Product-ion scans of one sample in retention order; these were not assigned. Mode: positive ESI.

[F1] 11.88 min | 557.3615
dominant [over 30%] | 557.3571
intermediate [5 to 30%] | 265.1172 / 297.1129 / 353.1665 / 365.1740 / 377.1672 / 419.2185 / 420.2221 / 421.2313 / 488.2925 / 554.4411 / 555.4341
minor [up to 5%] | 186.0742 / 232.1233 / 233.1134 / 244.1395 / 257.2838 / 267.1000 / 269.0645 / 269.1522 / 283.0938 / 350.1461 / 378.1871 / 418.2152 / 470.2812 / 518.3798 / 540.3622 / 555.3905

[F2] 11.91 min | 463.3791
dominant [over 30%] | 463.3749
intermediate [5 to 30%] | 99.0438 / 100.0695 / 123.1166 / 139.0739 / 140.0803 / 174.9136 / 175.1463 / 180.1414 / 187.9409 / 195.9868 / 197.1306 / 201.0991 / 208.1494 / 213.1655 / 271.2127 / 297.1982 / 311.2984 / 336.0834 / 373.3036 / 405.2393 / 414.3533 / 445.3659 / 446.2491 / 446.3743 / 461.2683 / 461.3161 / 461.5022

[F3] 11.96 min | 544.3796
dominant [over 30%] | 201.1142 / 216.1385
intermediate [5 to 30%] | 172.0783 / 173.0858 / 186.0916 / 187.0934 / 217.1428 / 544.3808
minor [up to 5%] | 83.0576 / 95.0865 / 159.1129 / 166.0874 / 174.0848 / 175.0366 / 200.1034 / 202.1212 / 218.9728 / 238.0240 / 239.1442 / 254.2495 / 298.2775 / 301.2967 / 444.6531 / 469.3484 / 541.4063 / 541.4325 / 542.3477 / 542.4175

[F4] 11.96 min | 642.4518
dominant [over 30%] | 347.2542 / 349.1708 / 404.2217 / 472.2851 / 473.2877 / 624.4349 / 625.4399 / 642.4564
intermediate [5 to 30%] | 201.1149 / 202.1191 / 203.1273 / 216.1401 / 321.2401 / 322.2428 / 336.1611 / 348.2628 / 350.1722 / 362.1709 / 376.1894 / 390.1996 / 405.2274 / 501.3345 / 541.3480 / 609.4178 / 609.4604 / 639.4669 / 639.5339 / 640.4346

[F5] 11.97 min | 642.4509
dominant [over 30%] | 347.2536 / 404.2249 / 472.2811 / 624.4440 / 642.4554
intermediate [5 to 30%] | 137.1328 / 188.1034 / 201.1156 / 202.1232 / 216.1417 / 219.1402 / 321.2414 / 333.2021 / 336.1629 / 348.2561 / 349.1657 / 351.1743 / 352.1788 / 364.1896 / 405.2247 / 473.2886 / 474.2943 / 609.4215 / 625.4386 / 626.4479 / 639.4041 / 639.4558 / 640.4608

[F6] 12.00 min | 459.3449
dominant [over 30%] | 457.3311 / 459.3432
intermediate [5 to 30%] | 111.1153 / 186.0446 / 197.0421 / 215.1330 / 220.9842 / 360.1240 / 445.3659
minor [up to 5%] | 79.0541 / 81.0665 / 107.0843 / 137.0595 / 150.1372 / 177.1250 / 178.9856 / 210.1012 / 216.1345 / 221.1071 / 268.2658 / 296.1381 / 307.1889 / 322.2239 / 353.9856 / 360.2982 / 399.3593 / 441.3657 / 457.1988

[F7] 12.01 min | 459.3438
dominant [over 30%] | 457.3266 / 459.3415
intermediate [5 to 30%] | 81.0708 / 89.0598 / 107.0836 / 112.0899 / 139.0777 / 158.0671 / 161.1270 / 174.1504 / 193.1548 / 206.9968 / 226.9527 / 243.2105 / 275.2005 / 284.1579 / 284.2593 / 291.1955 / 359.6791 / 395.7628 / 397.3884 / 418.7667 / 419.0862 / 439.3122 / 444.3763 / 449.3414 / 456.3831 / 457.2751

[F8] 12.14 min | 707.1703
dominant [over 30%] | 707.1676
intermediate [5 to 30%] | 703.5164 / 705.4914
minor [up to 5%] | 95.0828 / 97.0776 / 117.0918 / 135.1145 / 184.0736 / 223.0698 / 225.0526 / 305.8823 / 356.0681 / 357.0906 / 372.0962 / 431.0788 / 480.2693 / 551.5237 / 586.1395 / 621.4273 / 665.3593 / 669.4925 / 692.5786 / 695.4229 / 703.7198 / 704.4329 / 704.5085 / 704.5803 / 705.5940

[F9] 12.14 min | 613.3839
dominant [over 30%] | 613.3851
intermediate [5 to 30%] | 571.3768 / 611.4219 / 611.5325
minor [up to 5%] | 137.1082 / 149.1332 / 220.1611 / 232.1185 / 246.8671 / 250.1913 / 263.2191 / 275.2536 / 294.2446 / 333.2920 / 351.2832 / 352.3205 / 369.3100 / 370.3134 / 417.1808 / 477.1974 / 528.3106 / 566.0678 / 572.3724 / 598.4948 / 599.4652 / 610.3562 / 610.9434 / 611.4663

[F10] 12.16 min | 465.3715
dominant [over 30%] | 465.3724
intermediate [5 to 30%] | 83.0834 / 112.0866 / 119.0855 / 173.1348 / 179.0699 / 179.1075 / 193.0963 / 199.1528 / 200.1079 / 201.1143 / 215.1355 / 217.0405 / 273.1597 / 319.3185 / 395.3475 / 402.2838 / 427.3500 / 446.3601 / 451.4185 / 455.4103 / 456.3966 / 462.3538 / 462.3860 / 463.2748 / 463.3590 / 463.4164
minor [up to 5%] | 206.0639

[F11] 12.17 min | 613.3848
dominant [over 30%] | 613.3837
intermediate [5 to 30%] | 611.5361
minor [up to 5%] | 81.0731 / 101.0970 / 141.8212 / 175.1383 / 184.0817 / 225.0425 / 257.0747 / 293.1765 / 294.2459 / 295.1273 / 331.1478 / 352.2879 / 369.3112 / 403.3582 / 433.2390 / 441.1433 / 493.7978 / 523.4643 / 571.3683 / 572.3774 / 591.5001 / 593.4171 / 595.4659 / 610.4690 / 611.3823 / 611.4531

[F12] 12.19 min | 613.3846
dominant [over 30%] | 613.3851
intermediate [5 to 30%] | 571.3709 / 611.4170 / 611.5323
minor [up to 5%] | 115.0865 / 157.1039 / 294.2333 / 306.2937 / 311.1304 / 331.1841 / 333.0930 / 337.1790 / 339.2512 / 352.2919 / 353.2888 / 365.1834 / 381.2639 / 409.2736 / 423.3542 / 433.1787 / 519.3979 / 573.3766 / 581.2347 / 595.4078 / 610.3950 / 610.4386 / 611.3386 / 611.4440

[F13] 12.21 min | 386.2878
dominant [over 30%] | 106.0649
intermediate [5 to 30%] | 106.0348 / 107.0692 / 121.0999 / 125.0632 / 202.1195 / 228.0558 / 328.2990 / 334.3264 / 339.1664 / 374.8142 / 386.2908
minor [up to 5%] | 178.1701 / 295.1685 / 379.8196

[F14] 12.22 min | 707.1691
dominant [over 30%] | 707.1666
intermediate [5 to 30%] | 129.0525 / 244.1752 / 280.1683 / 314.2902 / 566.5503 / 689.4693 / 692.2235 / 703.4890 / 703.5352 / 704.5460 / 704.8283 / 705.4401 / 705.4756 / 705.5168
minor [up to 5%] | 81.0220 / 207.1430 / 347.2712 / 380.2480 / 464.3679 / 501.3673 / 521.1415 / 544.5998 / 669.5425 / 704.4479 / 705.1533

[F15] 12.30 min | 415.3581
dominant [over 30%] | 151.0764 / 177.0903 / 191.1048 / 415.3604
intermediate [5 to 30%] | 97.1023 / 108.0447 / 123.0793 / 124.0815 / 126.0495 / 127.1489 / 135.0772 / 151.1539 / 155.1404 / 159.1202 / 163.0774 / 165.0910 / 172.0858 / 178.0999 / 189.1234 / 192.1106 / 205.1230 / 206.1178 / 212.1523 / 261.1905 / 317.2473 / 413.2634 / 413.2945 / 413.3367

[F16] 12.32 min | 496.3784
dominant [over 30%] | 216.1377
intermediate [5 to 30%] | 115.0413 / 173.0827 / 179.1115 / 186.0947 / 188.1073 / 201.1101 / 202.1174 / 217.1418 / 493.4494 / 494.3745 / 494.5655 / 496.3733
minor [up to 5%] | 117.0586 / 137.1345 / 139.0779 / 141.0473 / 157.0484 / 170.0607 / 172.0681 / 181.0898 / 200.1085 / 202.1681 / 221.1222 / 337.1660 / 375.3422 / 419.3467 / 480.2796

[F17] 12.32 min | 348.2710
dominant [over 30%] | 106.0661
intermediate [5 to 30%] | 107.0673 / 111.1139 / 121.0993 / 228.0361 / 248.1166 / 278.9060 / 287.2408 / 294.9161 / 301.0310 / 306.8333 / 307.2604 / 322.9062 / 328.7073

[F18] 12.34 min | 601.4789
dominant [over 30%] | 599.4601 / 601.4758
intermediate [5 to 30%] | 83.0832 / 111.1152 / 176.9913 / 185.0953 / 213.1683 / 231.1510 / 236.2096 / 251.2047 / 264.1687 / 266.1820 / 307.9598 / 319.2282 / 321.2412 / 322.2440 / 323.1371 / 474.3021 / 516.3450 / 576.7151 / 578.9718 / 586.4997 / 598.4592
minor [up to 5%] | 135.1137 / 228.9438 / 264.2302 / 313.1386 / 541.4816

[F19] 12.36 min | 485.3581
dominant [over 30%] | 485.3584
intermediate [5 to 30%] | 121.0648 / 219.1885 / 292.1698 / 316.2704 / 370.2535 / 425.3399 / 431.9593 / 483.3785
minor [up to 5%] | 138.0648 / 180.1042 / 219.0548 / 231.1809 / 264.2699 / 313.2681 / 321.1481 / 325.0556 / 358.2371 / 367.3882 / 411.3030 / 429.3676 / 441.3163 / 442.3593 / 444.3462 / 444.3867 / 445.3985 / 447.3126 / 456.2576

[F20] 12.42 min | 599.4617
dominant [over 30%] | 599.4623
intermediate [5 to 30%] | 135.0791 / 196.1248 / 232.1339 / 257.1847 / 319.2226 / 337.1592 / 404.2234 / 459.2931 / 596.3903 / 597.4421 / 597.5380
minor [up to 5%] | 101.0606 / 136.1204 / 142.0821 / 171.0562 / 189.1682 / 283.2834 / 313.3203 / 321.2417 / 328.3305 / 334.1392 / 338.2173 / 361.1483 / 375.2887 / 596.4525 / 596.4980 / 596.8967

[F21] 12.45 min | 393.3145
dominant [over 30%] | 393.3173
intermediate [5 to 30%] | 83.0896 / 123.1147 / 125.1296 / 159.0748 / 168.0439 / 183.1204 / 193.9000 / 199.1091 / 236.1574 / 241.1573 / 253.1576 / 268.1813 / 269.1851
minor [up to 5%] | 97.0666 / 97.1030 / 131.0837 / 147.1164 / 167.0287 / 170.1077 / 184.1309 / 185.1294 / 194.1149 / 198.1069 / 249.1074 / 257.2241 / 281.2401 / 347.7814

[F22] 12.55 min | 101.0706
dominant [over 30%] | 101.0700
intermediate [5 to 30%] | 98.0062

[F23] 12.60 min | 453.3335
dominant [over 30%] | 187.0352 / 453.3334
intermediate [5 to 30%] | 141.1689 / 174.1247 / 176.9998 / 180.0314 / 183.0383 / 184.0421 / 248.9979 / 272.0109 / 281.0593 / 287.1277 / 287.2624 / 303.0560 / 327.1594 / 354.1317 / 388.2378 / 394.3642 / 414.3047 / 433.2675 / 436.3394 / 451.2521 / 451.3163
minor [up to 5%] | 338.1518 / 354.7070 / 391.8310

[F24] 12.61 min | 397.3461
dominant [over 30%] | 397.3430
intermediate [5 to 30%] | 83.0866 / 97.0620 / 109.1075 / 111.1172 / 115.0325 / 123.0800 / 134.1040 / 135.1143 / 144.9780 / 161.1364 / 162.1001 / 175.0794 / 175.1097 / 201.1634 / 202.1256 / 213.1637 / 223.1003 / 255.2117 / 273.2149 / 281.2079 / 301.2386 / 307.2268 / 313.2473 / 367.1766 / 376.8193 / 395.3662 / 395.4162

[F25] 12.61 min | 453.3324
dominant [over 30%] | 97.1062 / 187.0392 / 188.0451
intermediate [5 to 30%] | 145.9607 / 185.1289 / 188.0810 / 195.1039 / 204.8439 / 239.0915 / 247.1163 / 281.2724 / 285.2369 / 333.8086 / 389.1702 / 397.3502 / 411.0821 / 450.3368 / 450.4085 / 451.2534 / 451.3808

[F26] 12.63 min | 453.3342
dominant [over 30%] | 453.3316
intermediate [5 to 30%] | 98.9843 / 126.0770 / 149.1359 / 151.1019 / 161.0956 / 176.1493 / 187.0364 / 205.0449 / 217.1539 / 218.1547 / 219.1554 / 307.1656 / 412.2741 / 434.3793 / 436.3533 / 451.3265 / 451.3641
minor [up to 5%] | 133.1033 / 188.1095 / 284.8176 / 364.2461 / 390.7662 / 413.2768 / 450.3509

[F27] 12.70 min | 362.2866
dominant [over 30%] | 106.0645
intermediate [5 to 30%] | 107.0663 / 146.0582 / 158.9676 / 220.0318 / 247.1678 / 305.0920 / 307.6931 / 342.2610 / 362.2829

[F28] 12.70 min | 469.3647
dominant [over 30%] | 216.1404 / 469.3671
intermediate [5 to 30%] | 172.0771 / 173.0828 / 186.0906 / 201.1140 / 217.1414 / 466.5357
minor [up to 5%] | 133.0527 / 134.0500 / 144.0802 / 154.0830 / 157.0893 / 177.0509 / 188.1027 / 247.1389 / 397.3635 / 411.1218 / 450.3633 / 451.2003 / 452.3416 / 456.3206 / 460.2850 / 466.2617 / 467.3792 / 467.4579 / 467.5441 / 467.6706

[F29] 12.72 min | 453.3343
dominant [over 30%] | 187.0347 / 453.3318
intermediate [5 to 30%] | 89.0618 / 133.9793 / 165.0191 / 187.0785 / 192.1481 / 213.0905 / 228.0555 / 450.2512 / 451.3755
minor [up to 5%] | 98.9849 / 110.1024 / 122.0991 / 141.0882 / 174.0868 / 183.0442 / 187.0086 / 189.0912 / 202.9596 / 223.1108 / 241.1254 / 261.1467 / 307.2992 / 323.0397 / 375.2812 / 424.2722 / 446.1607

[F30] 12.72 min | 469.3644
dominant [over 30%] | 216.1379 / 469.3658
intermediate [5 to 30%] | 186.0898 / 201.1174 / 466.5405
minor [up to 5%] | 95.0598 / 104.9937 / 152.1150 / 172.0705 / 173.0822 / 177.1307 / 187.1008 / 188.1102 / 202.1205 / 217.1357 / 219.1127 / 264.9588 / 271.1505 / 279.2367 / 429.3627 / 456.3081 / 456.3447 / 466.3691 / 466.4553 / 467.3684 / 467.4018 / 467.4963 / 467.5350

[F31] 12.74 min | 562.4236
dominant [over 30%] | 562.4235
intermediate [5 to 30%] | 186.1235 / 266.1170 / 294.1128 / 295.1190 / 308.1302 / 350.1756 / 365.1950 / 378.2082 / 421.2585 / 546.3868 / 547.3889 / 559.3817
minor [up to 5%] | 117.0930 / 280.1302 / 292.1308 / 309.1296 / 322.1396 / 336.1616 / 351.1747 / 364.1882 / 392.2173 / 406.2293 / 462.3116 / 504.3404 / 559.4170 / 559.4908 / 560.4175

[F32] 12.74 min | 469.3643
dominant [over 30%] | 216.1378 / 469.3625
intermediate [5 to 30%] | 104.9935 / 157.0899 / 186.0915 / 187.0951 / 201.1157 / 216.1052 / 429.0674 / 466.5351 / 467.3146 / 467.3663
minor [up to 5%] | 172.0756 / 174.0884 / 177.0885 / 199.1478 / 204.0683 / 217.1416 / 247.1385 / 313.2746 / 316.8638 / 317.3290 / 333.1872 / 351.1435 / 365.2094 / 424.1906 / 467.2560 / 467.5287

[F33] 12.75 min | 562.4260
dominant [over 30%] | 562.4254
intermediate [5 to 30%] | 294.1145 / 295.1242 / 308.1276 / 378.2031 / 392.2185 / 546.3896
minor [up to 5%] | 157.1066 / 264.2791 / 282.1172 / 282.2780 / 309.1267 / 324.1572 / 364.1894 / 407.2477 / 448.2820 / 504.3520 / 541.3409 / 541.4546 / 542.4974 / 543.4655 / 548.4188 / 559.1269 / 559.4651 / 559.5369 / 560.4016 / 560.4515 / 560.5269

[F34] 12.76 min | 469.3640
dominant [over 30%] | 201.1164 / 216.1366 / 469.3659
intermediate [5 to 30%] | 123.1181 / 146.0902 / 161.1403 / 170.1046 / 172.0752 / 173.0842 / 187.1099 / 201.1672 / 202.1235 / 216.1069 / 226.2012 / 235.0302 / 247.1309 / 284.2942 / 453.8220 / 454.3297 / 466.5342 / 467.3391 / 467.5099
minor [up to 5%] | 149.0675 / 179.1140 / 203.0646 / 217.1522 / 287.0254 / 348.7823

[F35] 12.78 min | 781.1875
dominant [over 30%] | 781.1847
intermediate [5 to 30%] | 184.0703 / 373.0981 / 777.5549
minor [up to 5%] | 216.1507 / 220.0634 / 267.0016 / 283.0411 / 296.8737 / 297.0775 / 353.2257 / 355.0738 / 356.0699 / 371.1170 / 372.1044 / 562.7039 / 589.8558 / 599.4493 / 703.7881 / 725.3892 / 725.4894 / 725.8434 / 739.3446 / 777.4931 / 777.6358 / 778.0818 / 778.3242 / 778.5706

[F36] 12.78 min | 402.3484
dominant [over 30%] | 137.0600 / 402.3501
intermediate [5 to 30%] | 136.0535 / 138.0689 / 139.0689 / 150.0658 / 151.0826 / 177.0917 / 178.0926 / 179.1034 / 191.1053 / 223.7841 / 348.1174 / 354.9823 / 400.0378
minor [up to 5%] | 109.0665 / 111.0434 / 121.0639 / 123.0467 / 137.0978 / 169.1937 / 177.0666 / 215.0204 / 277.1367 / 304.2444 / 342.1722 / 383.2861 / 383.3599

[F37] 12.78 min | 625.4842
dominant [over 30%] | 623.4644 / 625.4822
intermediate [5 to 30%] | 102.0660 / 147.1255 / 195.1345 / 234.1364 / 266.2247 / 275.1735 / 282.3110 / 291.9681 / 302.2802 / 318.2003 / 321.2454 / 346.2435 / 606.5166 / 622.0212 / 622.4738 / 622.5115 / 622.9229 / 623.1782 / 623.3883 / 623.5477
minor [up to 5%] | 120.0796 / 151.0744 / 197.0830 / 281.2506 / 585.4434 / 621.4033

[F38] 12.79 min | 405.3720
dominant [over 30%] | 405.3724
intermediate [5 to 30%] | 403.3506
minor [up to 5%] | 85.0979 / 95.0890 / 110.9818 / 111.0453 / 123.1298 / 125.1356 / 126.0627 / 133.1008 / 136.0511 / 137.0597 / 138.0627 / 139.0691 / 149.0950 / 161.1010 / 163.0744 / 173.0706 / 177.0859 / 177.1202 / 178.0999 / 188.1712 / 194.1149 / 228.0159 / 233.2550 / 299.2734 / 388.2384 / 402.3527

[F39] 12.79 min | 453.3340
dominant [over 30%] | 187.0388 / 453.3378
intermediate [5 to 30%] | 188.0402 / 205.0485 / 451.3590
minor [up to 5%] | 95.0858 / 133.1025 / 188.0830 / 193.0510 / 200.0784 / 216.1350 / 239.1410 / 317.2066 / 434.3136 / 437.3572 / 444.1936 / 449.1407 / 451.2310

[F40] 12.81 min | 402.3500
dominant [over 30%] | 402.3489
intermediate [5 to 30%] | 136.0509 / 137.0571 / 150.0675 / 163.0784 / 177.0931 / 250.2627
minor [up to 5%] | 79.0565 / 109.0608 / 137.1286 / 138.0650 / 149.1025 / 175.0731 / 177.0581 / 184.8914 / 206.1386 / 241.2515 / 305.0820 / 322.0117 / 335.3202 / 354.0567

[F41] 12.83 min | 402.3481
dominant [over 30%] | 137.0585 / 402.3540
intermediate [5 to 30%] | 117.9596 / 136.0493 / 138.0578 / 177.0913 / 262.1824 / 266.2771 / 333.0103 / 360.1515 / 362.4415 / 380.3419 / 400.2767 / 400.3582
minor [up to 5%] | 121.0617 / 150.0691 / 190.0141 / 276.2033 / 336.1862 / 384.3395 / 386.2717 / 400.3190

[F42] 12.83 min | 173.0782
dominant [over 30%] | 173.0777
intermediate [5 to 30%] | 115.0530 / 130.0632

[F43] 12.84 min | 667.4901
dominant [over 30%] | 347.2563 / 369.2390 / 664.4948 / 667.4863
intermediate [5 to 30%] | 187.1174 / 240.0978 / 291.1983 / 348.2693 / 355.2877 / 369.1599 / 370.2445 / 371.2470 / 371.2726 / 387.2562 / 388.2541 / 523.4781 / 524.4815 / 623.9416 / 647.4858 / 649.4838 / 653.4953 / 663.4939 / 664.5860 / 665.3723 / 665.4803
minor [up to 5%] | 91.9808 / 362.3087 / 523.4098

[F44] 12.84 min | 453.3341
dominant [over 30%] | 187.0372 / 453.3332
minor [up to 5%] | 119.0103 / 135.1168 / 186.8046 / 187.0772 / 188.0398 / 199.1501 / 205.0450 / 273.1040 / 381.2781 / 391.6613 / 394.3046 / 399.9822 / 432.3927 / 436.3397 / 450.4055 / 451.2742 / 451.3034 / 451.3573 / 451.4118

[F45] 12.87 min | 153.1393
dominant [over 30%] | 153.1389
intermediate [5 to 30%] | 110.0683

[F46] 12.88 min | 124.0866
dominant [over 30%] | 124.0865
minor [up to 5%] | 83.0626

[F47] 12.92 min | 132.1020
dominant [over 30%] | 86.0953 / 132.1044
intermediate [5 to 30%] | 97.0101 / 100.0181 / 121.9712

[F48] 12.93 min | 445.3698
dominant [over 30%] | 139.0744 / 445.3642
intermediate [5 to 30%] | 83.0797 / 113.1301 / 135.0786 / 140.0800 / 141.1653 / 153.1266 / 165.0880 / 177.0906 / 183.1255 / 193.0479 / 197.1364 / 211.2008 / 217.1312 / 233.2261 / 263.1995 / 276.1837 / 307.3078 / 308.2986 / 316.1987 / 346.2199 / 347.2303 / 380.2861 / 427.3562 / 429.3663 / 431.3751 / 443.2864

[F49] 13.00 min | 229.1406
dominant [over 30%] | 229.1435
intermediate [5 to 30%] | 118.9687 / 148.0865 / 161.0186 / 163.9650 / 176.1074 / 181.9789 / 182.8986 / 185.0209 / 186.9797 / 191.9981 / 202.8999 / 211.1278

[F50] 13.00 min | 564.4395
dominant [over 30%] | 564.4393
intermediate [5 to 30%] | 135.1197 / 137.1155 / 200.9020 / 202.1188 / 226.1395 / 245.2286 / 282.2843 / 291.1554 / 297.1457 / 300.2903 / 308.2812 / 310.3130 / 340.2793 / 490.3308 / 520.3939 / 522.3876 / 545.5181 / 546.3907 / 548.4061 / 549.4376 / 561.1196 / 561.3730 / 561.5045 / 562.3666 / 562.4516
minor [up to 5%] | 188.1028 / 549.4059

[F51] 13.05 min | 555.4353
dominant [over 30%] | 555.4362
intermediate [5 to 30%] | 270.2823 / 276.1332 / 511.2788 / 538.5220 / 553.4206
minor [up to 5%] | 83.0875 / 139.1197 / 142.9351 / 187.0847 / 219.0573 / 246.9185 / 253.2244 / 266.2888 / 268.2598 / 271.2791 / 282.2740 / 284.2960 / 452.3584 / 485.8662 / 520.5120 / 521.5087 / 536.4928 / 539.5147 / 541.6763 / 552.8906 / 553.3400 / 553.3809

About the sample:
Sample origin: Mus musculus
Mass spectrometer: maXis
Preparation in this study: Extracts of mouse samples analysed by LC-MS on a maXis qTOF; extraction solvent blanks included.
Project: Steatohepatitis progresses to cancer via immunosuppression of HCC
